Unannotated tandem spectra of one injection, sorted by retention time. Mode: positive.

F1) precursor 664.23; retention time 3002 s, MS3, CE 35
(325.38 6)
(413.39 5)
(419.26 6)
(501.23 7)
(517.82 3)
(579.38 3)
(588.70 79)
(589.87 4)
(590.66 5)
(593.47 3)
(605.20 9)
(626.51 100)
(627.75 6)

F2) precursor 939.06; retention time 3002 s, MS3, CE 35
(586.23 22)
(600.52 40)
(625.32 18)
(663.48 20)
(672.57 25)
(699.53 15)
(715.41 17)
(719.72 46)
(792.04 17)
(793.33 28)
(840.08 19)
(841.20 38)
(857.59 44)
(874.48 45)
(875.31 22)
(882.61 41)
(921.50 100)
(925.27 92)

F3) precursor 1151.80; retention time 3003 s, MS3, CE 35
(625.83 23)
(666.36 17)
(683.56 25)
(782.14 21)
(821.79 15)
(876.78 22)
(904.35 53)
(935.93 23)
(989.45 37)
(990.60 21)
(1006.54 18)
(1017.20 28)
(1034.82 67)
(1052.77 76)
(1071.91 25)
(1109.75 25)
(1133.79 85)
(1134.72 100)

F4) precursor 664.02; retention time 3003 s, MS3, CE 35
(478.85 6)
(507.26 4)
(517.88 3)
(588.66 33)
(589.91 3)
(617.27 4)
(621.68 5)
(626.29 100)

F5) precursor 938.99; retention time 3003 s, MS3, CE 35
(646.99 20)
(729.08 30)
(738.59 40)
(784.38 52)
(793.65 19)
(810.59 21)
(812.49 19)
(840.89 65)
(843.63 24)
(857.52 66)
(873.86 20)
(874.69 20)
(881.69 25)
(882.84 78)
(883.76 24)
(916.10 46)
(925.11 100)
(930.14 27)

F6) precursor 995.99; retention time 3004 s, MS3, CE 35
(647.34 40)
(685.33 29)
(711.51 37)
(712.92 37)
(776.36 27)
(784.74 82)
(785.68 48)
(825.30 35)
(833.94 49)
(848.30 31)
(869.39 36)
(882.73 87)
(897.89 88)
(931.30 100)
(939.39 75)
(976.89 64)
(977.98 54)
(981.82 78)

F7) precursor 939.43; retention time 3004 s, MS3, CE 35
(410.31 51)
(518.42 62)
(600.35 45)
(712.58 52)
(719.71 49)
(729.73 39)
(753.80 68)
(793.92 37)
(810.66 67)
(826.80 59)
(832.08 47)
(857.55 60)
(858.33 42)
(866.74 42)
(874.49 60)
(882.97 100)
(921.74 37)
(925.59 96)

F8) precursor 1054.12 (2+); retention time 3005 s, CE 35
(898.66 20)
(939.32 98)
(941.17 25)
(956.53 32)
(995.85 100)
(1151.81 40)
(1152.81 21)
(1460.99 47)
(1462.05 31)
(1666.98 27)
(1935.99 22)
(1937.38 33)
(1973.55 21)
(1978.30 61)
(1980.86 23)
(1985.25 24)
(1986.16 20)
(1990.42 29)

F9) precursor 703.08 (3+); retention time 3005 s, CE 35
(588.75 5)
(626.50 13)
(664.14 100)
(664.99 6)
(834.17 21)
(939.21 92)
(940.42 3)
(995.70 59)
(1877.67 5)
(1927.91 16)
(1941.29 6)

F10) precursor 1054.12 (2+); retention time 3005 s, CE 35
(898.69 22)
(939.04 75)
(956.67 36)
(995.62 100)
(1094.78 25)
(1151.85 77)
(1264.89 25)
(1365.87 29)
(1460.94 68)
(1667.05 40)
(1913.79 22)
(1941.03 74)
(1942.60 44)
(1983.19 82)
(1985.91 25)
(1988.82 21)
(1994.65 32)
(1999.68 31)

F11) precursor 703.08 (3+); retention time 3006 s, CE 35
(588.57 5)
(626.37 11)
(664.04 96)
(664.72 7)
(834.05 24)
(939.05 100)
(995.58 58)
(1887.50 10)
(1907.44 4)
(1916.95 5)
(1944.35 8)
(1957.94 7)
(1968.16 14)
(1973.97 18)
(1976.60 9)
(1988.02 20)
(1989.26 5)
(1992.34 28)

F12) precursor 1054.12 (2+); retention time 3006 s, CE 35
(939.06 18)
(939.72 81)
(956.50 25)
(957.58 24)
(995.73 40)
(996.44 100)
(1013.47 19)
(1095.80 17)
(1151.79 42)
(1152.72 34)
(1210.72 16)
(1460.91 24)
(1461.92 45)
(1667.07 23)
(1668.02 37)
(1922.69 20)
(1958.40 20)
(1991.81 21)

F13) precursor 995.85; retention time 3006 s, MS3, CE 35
(672.64 51)
(719.71 40)
(728.39 64)
(784.52 62)
(785.78 29)
(806.32 34)
(826.09 58)
(841.05 48)
(882.73 40)
(891.35 28)
(897.81 29)
(905.46 95)
(917.67 31)
(924.84 47)
(931.29 35)
(956.83 47)
(973.05 32)
(981.72 100)

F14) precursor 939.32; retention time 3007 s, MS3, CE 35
(437.43 71)
(458.42 44)
(563.40 35)
(695.71 32)
(720.73 63)
(721.78 24)
(728.15 30)
(736.12 57)
(738.42 33)
(788.81 100)
(789.66 24)
(809.40 67)
(810.52 58)
(849.19 31)
(882.67 85)
(916.52 40)
(918.82 28)
(924.79 58)

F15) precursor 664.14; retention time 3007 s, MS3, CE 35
(302.15 3)
(432.82 6)
(465.15 9)
(478.46 3)
(517.96 4)
(556.42 19)
(588.69 36)
(589.43 10)
(617.05 5)
(625.57 3)
(626.32 100)
(647.34 5)
(654.52 5)

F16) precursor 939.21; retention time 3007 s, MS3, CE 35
(615.93 15)
(647.55 16)
(719.58 22)
(728.13 50)
(736.01 16)
(784.38 21)
(788.55 13)
(810.61 19)
(818.00 12)
(819.08 15)
(824.71 16)
(826.89 17)
(854.70 14)
(857.76 16)
(874.61 17)
(882.46 18)
(921.79 29)
(925.11 100)

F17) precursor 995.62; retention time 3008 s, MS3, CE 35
(704.51 22)
(707.03 30)
(714.67 33)
(720.15 30)
(743.20 25)
(864.43 42)
(875.41 19)
(922.49 26)
(924.58 44)
(925.20 19)
(930.53 100)
(939.08 49)
(950.50 19)
(956.37 21)
(970.71 23)
(973.14 58)
(977.44 26)
(981.65 75)

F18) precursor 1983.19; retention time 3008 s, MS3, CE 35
(1789.49 11)
(1818.72 14)
(1862.91 68)
(1892.86 23)
(1896.34 10)
(1908.25 21)
(1912.57 17)
(1936.75 56)
(1948.35 17)
(1954.35 28)
(1962.30 11)
(1963.42 16)
(1968.13 50)
(1971.08 17)
(1972.53 25)
(1973.50 13)
(1977.34 40)
(1978.14 100)

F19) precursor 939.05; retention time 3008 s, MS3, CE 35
(421.31 20)
(467.08 21)
(534.30 24)
(617.38 22)
(679.65 21)
(719.57 21)
(728.34 22)
(728.98 45)
(788.63 20)
(841.08 75)
(857.68 38)
(868.79 32)
(874.66 27)
(882.51 39)
(883.73 21)
(910.37 22)
(925.10 100)
(930.20 22)

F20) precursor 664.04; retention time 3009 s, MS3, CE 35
(410.40 4)
(443.38 4)
(461.26 8)
(489.48 14)
(507.36 20)
(517.95 6)
(556.39 17)
(568.59 4)
(588.76 16)
(590.61 6)
(617.06 25)
(626.42 100)
(630.45 4)
(653.48 8)

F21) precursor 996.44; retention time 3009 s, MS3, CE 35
(582.75 24)
(616.08 52)
(656.02 38)
(728.51 73)
(729.27 53)
(748.41 26)
(785.58 72)
(845.09 26)
(850.54 37)
(874.20 30)
(876.13 52)
(883.79 34)
(897.76 46)
(909.17 27)
(931.58 34)
(939.76 26)
(982.02 100)
(982.63 33)

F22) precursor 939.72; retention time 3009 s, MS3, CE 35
(339.62 32)
(535.49 25)
(616.14 28)
(719.53 28)
(728.34 91)
(730.32 25)
(743.06 35)
(777.60 54)
(785.30 44)
(789.16 42)
(825.74 27)
(849.53 44)
(858.62 23)
(874.53 100)
(875.20 80)
(888.15 22)
(922.24 23)
(930.16 21)

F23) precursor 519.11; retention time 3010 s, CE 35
(271.08 100)

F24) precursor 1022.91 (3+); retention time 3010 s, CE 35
(945.79 41)
(958.01 72)
(983.50 43)
(1162.73 58)
(1191.27 26)
(1313.28 100)
(1460.93 27)
(1875.05 27)
(1883.08 25)
(1909.67 39)
(1945.99 29)
(1949.69 33)
(1964.04 47)
(1965.31 46)
(1972.95 94)
(1987.11 61)
(1996.58 32)
(1998.64 28)

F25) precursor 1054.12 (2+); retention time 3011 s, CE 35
(898.69 21)
(939.06 100)
(956.51 29)
(995.67 86)
(1013.48 30)
(1094.76 27)
(1151.78 70)
(1209.74 19)
(1264.75 20)
(1460.90 71)
(1667.00 23)
(1950.45 29)
(1974.59 32)
(1975.92 67)
(1979.86 44)
(1982.30 36)
(1987.64 22)
(1999.08 52)

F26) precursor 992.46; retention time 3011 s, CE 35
(562.27 3)
(588.33 8)
(605.66 5)
(606.48 7)
(786.18 4)
(948.42 3)
(958.45 5)
(966.47 4)
(976.44 100)

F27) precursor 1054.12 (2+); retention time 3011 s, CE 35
(898.57 19)
(939.71 94)
(941.49 29)
(956.53 30)
(957.49 27)
(996.00 100)
(996.69 36)
(1094.77 20)
(1151.91 45)
(1152.85 41)
(1366.81 20)
(1461.93 56)
(1667.94 31)
(1939.12 21)
(1956.27 42)
(1963.25 19)
(1977.58 21)
(1996.39 25)

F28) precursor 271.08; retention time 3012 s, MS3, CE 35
(145.02 11)
(149.01 20)
(152.90 50)
(159.07 10)
(173.05 3)
(181.01 5)
(187.06 8)
(197.09 4)
(215.01 100)
(224.97 8)
(227.04 4)
(229.09 5)
(243.08 64)
(253.05 25)
(271.09 12)

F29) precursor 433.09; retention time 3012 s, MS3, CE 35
(181.27 4)
(271.19 100)

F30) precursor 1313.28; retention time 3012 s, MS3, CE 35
(959.62 9)
(1089.76 16)
(1157.69 11)
(1162.64 15)
(1240.00 21)
(1243.69 8)
(1282.83 3)
(1299.21 100)

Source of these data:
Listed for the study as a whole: food metagenome, blank sample
Acquired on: LTQ-FT (Thermo Fisher Scientific)
Sample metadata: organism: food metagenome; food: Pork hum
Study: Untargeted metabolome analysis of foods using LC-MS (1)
